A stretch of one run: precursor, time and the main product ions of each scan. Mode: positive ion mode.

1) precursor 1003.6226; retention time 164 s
m/z (Th), Rel. Int.
74.097, 0.60
147.186, 0.14
183.162, 1.00
185.159, 0.28
218.858, 0.05
292.227, 0.06
401.294, 0.28
403.291, 0.35
405.287, 0.05

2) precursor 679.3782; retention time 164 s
m/z (Th), Rel. Int.
74.097, 0.62
96.079, 0.07
132.055, 1.00
134.052, 0.21
183.162, 0.21
185.159, 0.08
205.144, 0.15
241.121, 0.12
350.187, 0.07
352.184, 0.07

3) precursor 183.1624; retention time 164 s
m/z (Th), Rel. Int.
56.943, 0.04
57.071, 0.09
72.938, 0.15
74.097, 1.00
90.948, 0.07
113.964, 0.34
131.974, 0.19
141.959, 0.05
155.975, 0.05
159.969, 0.10

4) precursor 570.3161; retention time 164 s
m/z (Th), Rel. Int.
74.097, 0.63
96.079, 0.12
132.055, 1.00
134.052, 0.23
183.162, 0.08
185.159, 0.03
205.144, 0.07
241.121, 0.06

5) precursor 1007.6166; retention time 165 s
m/z (Th), Rel. Int.
74.097, 0.84
147.186, 0.21
183.162, 1.00
185.159, 0.75
267.814, 0.06
294.225, 0.10
401.292, 0.11
403.292, 0.39
405.286, 0.36
806.732, 0.07

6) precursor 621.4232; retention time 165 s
m/z (Th), Rel. Int.
74.097, 1.00
147.186, 0.09
183.162, 0.49
185.159, 0.12

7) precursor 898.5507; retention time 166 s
m/z (Th), Rel. Int.
74.097, 1.00
147.185, 0.18
183.162, 0.76
184.166, 0.07
185.159, 0.77
186.162, 0.05
220.913, 0.07
294.226, 0.08
403.291, 0.19
405.287, 0.18

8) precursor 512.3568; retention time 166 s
m/z (Th), Rel. Int.
74.097, 1.00
147.186, 0.07
183.163, 0.24
185.159, 0.10

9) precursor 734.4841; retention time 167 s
m/z (Th), Rel. Int.
74.097, 1.00
147.186, 0.15
183.162, 0.54
184.166, 0.04
185.159, 0.50
294.226, 0.04

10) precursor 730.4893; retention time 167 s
m/z (Th), Rel. Int.
74.097, 1.00
147.186, 0.12
183.162, 0.82
185.159, 0.16
292.228, 0.04

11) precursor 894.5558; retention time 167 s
m/z (Th), Rel. Int.
74.097, 0.84
147.186, 0.17
183.162, 1.00
185.159, 0.34
218.187, 0.03
292.228, 0.06
294.225, 0.05
401.294, 0.15
403.291, 0.23
405.289, 0.04

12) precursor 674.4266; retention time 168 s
m/z (Th), Rel. Int.
74.097, 1.00
147.186, 0.12
183.162, 0.82
185.159, 0.17
292.227, 0.03

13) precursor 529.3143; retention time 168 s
m/z (Th), Rel. Int.
74.097, 0.56
183.093, 0.08
184.076, 0.28
188.071, 0.07
229.097, 1.00
303.335, 0.04

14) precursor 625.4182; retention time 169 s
m/z (Th), Rel. Int.
74.097, 1.00
147.185, 0.09
183.162, 0.25
185.159, 0.37

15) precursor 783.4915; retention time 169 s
m/z (Th), Rel. Int.
74.097, 0.89
147.186, 0.15
183.162, 1.00
185.159, 0.18
292.227, 0.08
294.225, 0.04
401.292, 0.08
403.292, 0.08

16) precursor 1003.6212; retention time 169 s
m/z (Th), Rel. Int.
74.097, 0.66
147.186, 0.17
183.162, 1.00
185.159, 0.27
221.776, 0.04
292.228, 0.07
294.225, 0.05
401.294, 0.27
403.292, 0.31
405.287, 0.08

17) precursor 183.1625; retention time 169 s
m/z (Th), Rel. Int.
56.943, 0.04
57.071, 0.08
72.938, 0.15
74.097, 1.00
90.948, 0.06
113.964, 0.34
131.974, 0.20
141.959, 0.05
155.974, 0.05
159.969, 0.11

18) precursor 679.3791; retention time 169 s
m/z (Th), Rel. Int.
74.097, 0.67
96.079, 0.10
132.055, 1.00
134.052, 0.19
183.162, 0.23
205.144, 0.17
241.121, 0.13
243.117, 0.07
350.186, 0.09
352.183, 0.08

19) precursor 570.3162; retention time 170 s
m/z (Th), Rel. Int.
74.097, 0.65
96.079, 0.09
132.055, 1.00
134.052, 0.20
147.185, 0.03
183.163, 0.10
205.144, 0.09
220.879, 0.08
241.122, 0.04
243.118, 0.04

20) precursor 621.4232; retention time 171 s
m/z (Th), Rel. Int.
74.097, 1.00
147.186, 0.10
183.162, 0.50
185.159, 0.13

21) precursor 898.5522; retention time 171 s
m/z (Th), Rel. Int.
74.097, 1.00
147.186, 0.18
183.162, 0.71
184.165, 0.06
185.159, 0.74
218.813, 0.05
218.838, 0.09
294.225, 0.10
403.292, 0.20
405.288, 0.22

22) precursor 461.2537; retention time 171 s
m/z (Th), Rel. Int.
57.071, 0.12
74.097, 1.00
132.055, 0.22
134.052, 0.07
243.113, 0.31

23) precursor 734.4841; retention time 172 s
m/z (Th), Rel. Int.
74.097, 1.00
147.186, 0.12
183.163, 0.51
184.166, 0.04
185.159, 0.49
294.226, 0.04

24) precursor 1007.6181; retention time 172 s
m/z (Th), Rel. Int.
74.097, 0.91
147.186, 0.21
183.162, 1.00
185.159, 0.70
312.004, 0.06
312.662, 0.06
401.294, 0.10
403.292, 0.41
405.290, 0.33
407.280, 0.06

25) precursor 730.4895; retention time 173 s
m/z (Th), Rel. Int.
74.097, 1.00
147.186, 0.13
183.162, 0.85
185.159, 0.16
292.228, 0.04

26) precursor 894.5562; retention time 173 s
m/z (Th), Rel. Int.
74.097, 0.81
147.186, 0.16
183.162, 1.00
185.159, 0.33
292.229, 0.06
294.226, 0.05
401.294, 0.16
403.291, 0.23
405.288, 0.06

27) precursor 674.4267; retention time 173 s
m/z (Th), Rel. Int.
74.097, 1.00
147.186, 0.14
183.162, 0.84
185.159, 0.17
292.228, 0.03

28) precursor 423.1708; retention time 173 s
m/z (Th), Rel. Int.
51.954, 0.06
57.071, 0.10
70.066, 0.31
71.001, 0.07
74.097, 1.00
212.104, 0.17
276.330, 0.06
303.322, 0.12

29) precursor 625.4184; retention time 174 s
m/z (Th), Rel. Int.
74.097, 1.00
75.100, 0.04
147.186, 0.10
183.163, 0.25
185.159, 0.36

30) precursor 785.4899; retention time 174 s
m/z (Th), Rel. Int.
74.097, 1.00
147.186, 0.16
183.162, 0.95
184.166, 0.03
185.160, 0.36
292.228, 0.07
294.224, 0.03
303.333, 0.03
401.294, 0.06
403.290, 0.13

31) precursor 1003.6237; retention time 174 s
m/z (Th), Rel. Int.
74.097, 0.68
147.186, 0.18
183.162, 1.00
184.165, 0.04
185.159, 0.25
292.228, 0.06
294.225, 0.05
401.294, 0.26
403.292, 0.35
405.288, 0.04

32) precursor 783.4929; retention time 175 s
m/z (Th), Rel. Int.
74.097, 0.96
147.186, 0.14
183.162, 1.00
185.160, 0.14
222.213, 0.04
292.228, 0.08
294.226, 0.04
401.295, 0.12
403.292, 0.09

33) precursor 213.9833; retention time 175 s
m/z (Th), Rel. Int.
53.039, 0.25
90.904, 0.15
95.050, 0.22
131.930, 0.38
141.001, 0.69
149.941, 1.00
158.027, 0.31
167.951, 0.11
186.075, 0.17
186.111, 0.65

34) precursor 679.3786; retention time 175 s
m/z (Th), Rel. Int.
74.097, 0.73
96.079, 0.09
132.055, 1.00
134.052, 0.19
183.163, 0.24
205.144, 0.15
218.209, 0.10
241.121, 0.13
243.118, 0.08
350.187, 0.09

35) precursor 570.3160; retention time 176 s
m/z (Th), Rel. Int.
74.097, 0.67
96.079, 0.11
132.055, 1.00
134.052, 0.24
183.162, 0.12
205.144, 0.08
241.121, 0.04
243.118, 0.05
303.333, 0.03

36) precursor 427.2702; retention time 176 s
m/z (Th), Rel. Int.
57.071, 0.12
74.097, 1.00
91.966, 0.06
120.081, 0.07
161.904, 0.05
163.889, 0.05
218.810, 0.05
303.316, 0.11
325.176, 0.06
405.794, 0.05

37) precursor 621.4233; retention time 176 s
m/z (Th), Rel. Int.
74.097, 1.00
147.186, 0.09
183.162, 0.53
185.159, 0.12

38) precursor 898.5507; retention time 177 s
m/z (Th), Rel. Int.
74.097, 1.00
75.101, 0.03
132.055, 0.05
147.186, 0.16
183.162, 0.75
184.165, 0.06
185.159, 0.77
294.224, 0.07
403.291, 0.21
405.289, 0.22

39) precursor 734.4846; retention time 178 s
m/z (Th), Rel. Int.
74.097, 1.00
147.186, 0.13
183.162, 0.52
184.166, 0.03
185.159, 0.50
294.226, 0.03

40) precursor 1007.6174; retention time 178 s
m/z (Th), Rel. Int.
74.097, 0.88
147.186, 0.22
183.162, 1.00
184.167, 0.09
185.159, 0.90
219.215, 0.25
294.225, 0.08
401.293, 0.12
403.291, 0.42
405.291, 0.36

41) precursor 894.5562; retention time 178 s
m/z (Th), Rel. Int.
74.097, 0.85
147.186, 0.16
183.162, 1.00
185.159, 0.32
292.229, 0.07
294.225, 0.05
401.294, 0.18
403.291, 0.23
405.288, 0.05

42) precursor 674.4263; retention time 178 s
m/z (Th), Rel. Int.
74.097, 1.00
147.186, 0.14
183.162, 0.80
185.160, 0.19
220.212, 0.04

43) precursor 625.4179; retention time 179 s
m/z (Th), Rel. Int.
74.097, 1.00
147.186, 0.10
183.162, 0.30
185.159, 0.38

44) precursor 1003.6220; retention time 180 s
m/z (Th), Rel. Int.
74.097, 0.64
147.186, 0.15
183.162, 1.00
185.159, 0.30
292.227, 0.07
294.224, 0.04
303.318, 0.03
401.294, 0.26
403.292, 0.29
405.287, 0.06

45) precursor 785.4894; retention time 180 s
m/z (Th), Rel. Int.
74.097, 1.00
147.186, 0.15
183.162, 1.00
185.159, 0.37
219.098, 0.10
292.228, 0.05
294.225, 0.09
401.292, 0.06
403.290, 0.10

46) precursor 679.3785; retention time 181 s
m/z (Th), Rel. Int.
74.097, 0.61
96.079, 0.10
132.055, 1.00
134.052, 0.18
183.162, 0.21
185.159, 0.06
205.144, 0.16
241.121, 0.14
243.117, 0.08
350.186, 0.07

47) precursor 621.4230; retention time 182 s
m/z (Th), Rel. Int.
74.097, 1.00
147.186, 0.09
183.162, 0.51
185.159, 0.11

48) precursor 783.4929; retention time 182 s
m/z (Th), Rel. Int.
74.097, 0.88
147.186, 0.16
183.162, 1.00
185.160, 0.18
292.227, 0.07
401.295, 0.12
403.289, 0.08

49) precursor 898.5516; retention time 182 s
m/z (Th), Rel. Int.
74.097, 1.00
147.186, 0.19
183.162, 0.78
184.165, 0.06
185.159, 0.71
186.162, 0.04
294.226, 0.06
403.290, 0.20
404.294, 0.04
405.288, 0.18

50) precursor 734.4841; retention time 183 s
m/z (Th), Rel. Int.
74.097, 1.00
147.186, 0.13
183.163, 0.49
184.166, 0.04
185.159, 0.48

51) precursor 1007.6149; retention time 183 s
m/z (Th), Rel. Int.
74.097, 0.77
147.186, 0.19
183.162, 1.00
184.166, 0.08
185.160, 0.63
220.903, 0.16
294.224, 0.07
403.292, 0.33
404.290, 0.06
405.285, 0.26

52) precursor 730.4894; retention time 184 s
m/z (Th), Rel. Int.
74.097, 1.00
147.186, 0.13
183.162, 0.86
185.159, 0.18
292.228, 0.04

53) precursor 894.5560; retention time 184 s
m/z (Th), Rel. Int.
74.097, 0.87
147.186, 0.17
183.162, 1.00
185.159, 0.29
292.228, 0.06
294.224, 0.05
401.294, 0.16
403.291, 0.23
405.289, 0.05

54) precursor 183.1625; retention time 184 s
m/z (Th), Rel. Int.
56.943, 0.05
57.071, 0.09
72.938, 0.13
74.097, 1.00
90.948, 0.06
113.964, 0.27
131.974, 0.16
141.959, 0.05
155.975, 0.05
159.969, 0.10

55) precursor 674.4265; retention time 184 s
m/z (Th), Rel. Int.
74.097, 1.00
147.186, 0.16
183.162, 0.80
185.159, 0.16
220.973, 0.03
292.229, 0.04

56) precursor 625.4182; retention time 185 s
m/z (Th), Rel. Int.
74.097, 1.00
147.186, 0.09
183.163, 0.25
185.159, 0.36

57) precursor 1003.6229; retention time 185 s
m/z (Th), Rel. Int.
74.097, 0.60
147.186, 0.17
183.162, 1.00
185.159, 0.29
292.229, 0.07
294.224, 0.05
401.293, 0.25
403.291, 0.32
405.288, 0.06

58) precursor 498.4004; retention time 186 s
m/z (Th), Rel. Int.
57.071, 0.11
59.050, 0.16
74.097, 1.00
117.091, 0.03
220.869, 0.03

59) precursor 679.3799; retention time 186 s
m/z (Th), Rel. Int.
74.097, 0.61
96.079, 0.09
132.055, 1.00
134.052, 0.21
183.163, 0.22
185.160, 0.08
205.144, 0.15
241.121, 0.11
350.186, 0.07
352.182, 0.08

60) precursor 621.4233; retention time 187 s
m/z (Th), Rel. Int.
74.097, 1.00
147.186, 0.09
183.162, 0.50
185.159, 0.12

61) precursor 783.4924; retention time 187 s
m/z (Th), Rel. Int.
74.097, 0.98
147.186, 0.15
183.162, 1.00
185.160, 0.16
222.173, 0.04
292.227, 0.08
294.224, 0.03
401.293, 0.11
403.291, 0.09

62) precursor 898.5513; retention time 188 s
m/z (Th), Rel. Int.
74.097, 1.00
147.186, 0.21
183.162, 0.78
184.165, 0.08
185.159, 0.68
217.771, 0.10
217.797, 0.07
294.224, 0.06
403.290, 0.23
405.287, 0.17

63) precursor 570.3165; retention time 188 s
m/z (Th), Rel. Int.
74.097, 0.77
96.079, 0.16
132.055, 1.00
134.052, 0.23
183.162, 0.16
205.144, 0.11
207.141, 0.04
219.008, 0.13
241.121, 0.04
243.118, 0.04

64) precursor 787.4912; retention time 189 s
m/z (Th), Rel. Int.
74.097, 1.00
147.186, 0.16
183.162, 0.79
185.159, 0.57
294.224, 0.07
303.316, 0.07
403.289, 0.10
405.288, 0.06
426.128, 0.05
571.819, 0.04

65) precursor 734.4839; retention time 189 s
m/z (Th), Rel. Int.
74.097, 1.00
147.186, 0.12
183.162, 0.50
185.159, 0.48

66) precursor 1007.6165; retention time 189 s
m/z (Th), Rel. Int.
74.097, 0.83
147.185, 0.18
183.163, 1.00
185.159, 0.76
221.173, 0.15
259.276, 0.06
294.224, 0.07
401.292, 0.09
403.291, 0.32
405.290, 0.24

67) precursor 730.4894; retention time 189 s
m/z (Th), Rel. Int.
74.097, 1.00
147.186, 0.13
183.162, 0.86
185.159, 0.17
292.228, 0.04

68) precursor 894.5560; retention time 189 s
m/z (Th), Rel. Int.
74.097, 0.85
147.186, 0.16
183.162, 1.00
185.159, 0.31
292.229, 0.06
294.225, 0.05
401.294, 0.15
403.292, 0.25
405.289, 0.06

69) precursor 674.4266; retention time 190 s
m/z (Th), Rel. Int.
74.097, 1.00
147.186, 0.12
183.162, 0.81
185.159, 0.14
219.270, 0.06
292.228, 0.04

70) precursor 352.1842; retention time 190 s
m/z (Th), Rel. Int.
74.097, 1.00
83.087, 0.07
96.079, 0.13
101.060, 0.26
101.108, 0.06
102.063, 0.07
132.055, 0.41
134.052, 0.18
221.070, 0.10
303.334, 0.12

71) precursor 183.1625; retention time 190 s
m/z (Th), Rel. Int.
56.943, 0.03
57.071, 0.09
72.938, 0.12
74.097, 1.00
90.948, 0.05
113.964, 0.28
131.974, 0.17
141.959, 0.05
155.975, 0.04
159.969, 0.08

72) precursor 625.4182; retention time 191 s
m/z (Th), Rel. Int.
74.097, 1.00
147.186, 0.07
183.163, 0.24
185.159, 0.32
218.837, 0.03

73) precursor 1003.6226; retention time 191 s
m/z (Th), Rel. Int.
74.097, 0.64
147.186, 0.15
183.162, 1.00
185.159, 0.24
220.877, 0.05
292.227, 0.06
294.225, 0.05
401.295, 0.25
403.291, 0.28
405.288, 0.03

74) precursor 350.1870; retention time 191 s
m/z (Th), Rel. Int.
73.058, 0.05
74.097, 1.00
78.933, 0.05
89.898, 0.05
96.079, 0.16
130.065, 0.07
132.055, 0.52
303.328, 0.16
318.848, 0.06

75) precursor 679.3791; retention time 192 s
m/z (Th), Rel. Int.
74.097, 0.62
96.079, 0.08
132.055, 1.00
134.052, 0.17
183.162, 0.20
185.159, 0.06
205.145, 0.13
241.121, 0.11
350.188, 0.08
352.184, 0.06

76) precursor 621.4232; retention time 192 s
m/z (Th), Rel. Int.
74.097, 1.00
147.186, 0.09
183.162, 0.50
185.159, 0.12

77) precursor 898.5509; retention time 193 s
m/z (Th), Rel. Int.
74.097, 1.00
75.100, 0.04
147.186, 0.18
183.162, 0.89
184.166, 0.04
185.159, 0.82
294.225, 0.06
303.338, 0.07
403.292, 0.21
405.291, 0.27

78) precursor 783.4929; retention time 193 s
m/z (Th), Rel. Int.
74.097, 0.92
147.185, 0.16
183.162, 1.00
185.160, 0.14
219.218, 0.06
219.244, 0.04
292.230, 0.09
303.329, 0.03
401.294, 0.10
403.293, 0.08

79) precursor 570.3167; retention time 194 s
m/z (Th), Rel. Int.
74.097, 0.74
96.079, 0.13
132.055, 1.00
134.052, 0.29
147.186, 0.03
183.162, 0.09
205.145, 0.11
241.121, 0.06
243.118, 0.03

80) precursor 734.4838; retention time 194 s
m/z (Th), Rel. Int.
74.097, 1.00
147.186, 0.13
183.162, 0.52
184.166, 0.03
185.159, 0.50
294.225, 0.03

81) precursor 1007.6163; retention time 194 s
m/z (Th), Rel. Int.
74.097, 0.84
147.185, 0.20
183.162, 1.00
185.159, 0.71
294.225, 0.09
306.358, 0.06
401.292, 0.13
403.291, 0.31
405.287, 0.30
624.638, 0.06

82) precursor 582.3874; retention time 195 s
m/z (Th), Rel. Int.
70.066, 1.00
74.097, 0.12
229.153, 0.17
261.232, 0.05
281.149, 0.15
326.206, 0.21

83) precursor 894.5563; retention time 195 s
m/z (Th), Rel. Int.
74.097, 0.85
147.186, 0.18
183.162, 1.00
185.159, 0.34
292.228, 0.06
294.225, 0.06
401.294, 0.17
403.291, 0.23
405.287, 0.05

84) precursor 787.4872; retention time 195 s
m/z (Th), Rel. Int.
74.097, 1.00
132.055, 0.04
147.186, 0.12
183.162, 0.72
185.159, 0.54
294.224, 0.07
403.291, 0.07
405.287, 0.08

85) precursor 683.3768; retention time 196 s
m/z (Th), Rel. Int.
74.097, 0.81
96.079, 0.10
132.055, 1.00
134.052, 0.72
183.162, 0.18
185.160, 0.20
205.144, 0.14
207.142, 0.11
243.118, 0.10
354.180, 0.12

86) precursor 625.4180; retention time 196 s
m/z (Th), Rel. Int.
74.097, 1.00
75.100, 0.04
147.186, 0.10
183.163, 0.26
185.159, 0.36
218.277, 0.04

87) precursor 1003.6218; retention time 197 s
m/z (Th), Rel. Int.
74.097, 0.64
147.186, 0.17
183.163, 1.00
185.159, 0.26
220.222, 0.06
292.226, 0.07
294.225, 0.05
401.294, 0.30
403.291, 0.34
405.288, 0.05

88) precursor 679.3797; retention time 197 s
m/z (Th), Rel. Int.
74.097, 0.63
96.079, 0.11
132.055, 1.00
134.052, 0.19
183.162, 0.20
185.159, 0.07
205.144, 0.15
241.121, 0.12
350.187, 0.10
352.182, 0.07

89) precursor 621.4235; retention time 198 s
m/z (Th), Rel. Int.
74.097, 1.00
147.186, 0.09
183.162, 0.50
185.159, 0.13

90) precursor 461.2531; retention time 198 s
m/z (Th), Rel. Int.
53.052, 0.04
57.071, 0.07
74.097, 1.00
96.079, 0.05
132.055, 0.29
134.052, 0.09
199.791, 0.04
220.920, 0.11
303.322, 0.05
316.147, 0.04

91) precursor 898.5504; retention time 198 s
m/z (Th), Rel. Int.
74.097, 1.00
147.186, 0.19
183.162, 0.79
184.166, 0.06
185.159, 0.71
294.226, 0.06
296.225, 0.03
303.334, 0.05
403.292, 0.19
405.288, 0.17

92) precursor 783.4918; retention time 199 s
m/z (Th), Rel. Int.
74.097, 0.86
147.185, 0.15
183.162, 1.00
185.159, 0.18
292.230, 0.08
294.226, 0.04
401.294, 0.08
403.291, 0.09

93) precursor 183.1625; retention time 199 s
m/z (Th), Rel. Int.
56.943, 0.04
57.071, 0.09
72.938, 0.12
74.097, 1.00
90.948, 0.06
113.964, 0.26
131.974, 0.15
141.959, 0.04
155.975, 0.03
159.969, 0.07

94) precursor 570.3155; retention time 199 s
m/z (Th), Rel. Int.
74.097, 0.77
96.079, 0.09
132.055, 1.00
134.052, 0.33
183.163, 0.12
205.144, 0.11
241.119, 0.05
243.118, 0.04

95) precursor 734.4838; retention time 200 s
m/z (Th), Rel. Int.
74.097, 1.00
147.186, 0.13
183.162, 0.50
184.166, 0.04
185.159, 0.49
294.225, 0.03

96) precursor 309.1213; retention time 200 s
m/z (Th), Rel. Int.
74.097, 0.13
126.053, 0.05
152.032, 0.05
263.116, 0.03
278.038, 0.03
291.207, 0.12
303.339, 0.10
304.106, 0.06
309.121, 1.00

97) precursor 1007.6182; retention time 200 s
m/z (Th), Rel. Int.
74.097, 0.92
85.066, 0.06
147.185, 0.20
183.163, 1.00
185.159, 0.79
294.220, 0.06
401.296, 0.07
403.292, 0.42
405.287, 0.30
739.724, 0.07

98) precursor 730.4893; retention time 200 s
m/z (Th), Rel. Int.
74.097, 1.00
147.186, 0.13
183.162, 0.86
185.159, 0.17
292.229, 0.04

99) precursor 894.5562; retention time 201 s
m/z (Th), Rel. Int.
74.097, 0.83
147.186, 0.15
183.162, 1.00
185.159, 0.30
292.228, 0.06
294.224, 0.04
401.294, 0.15
403.291, 0.23
405.289, 0.05

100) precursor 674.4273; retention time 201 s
m/z (Th), Rel. Int.
74.097, 1.00
147.186, 0.14
183.162, 0.78
185.159, 0.16

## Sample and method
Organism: Bacillus subtilis
Treatment: sulfamethoxazole
Study: ChemProp2-Xenobiotic Metabolism
Tags: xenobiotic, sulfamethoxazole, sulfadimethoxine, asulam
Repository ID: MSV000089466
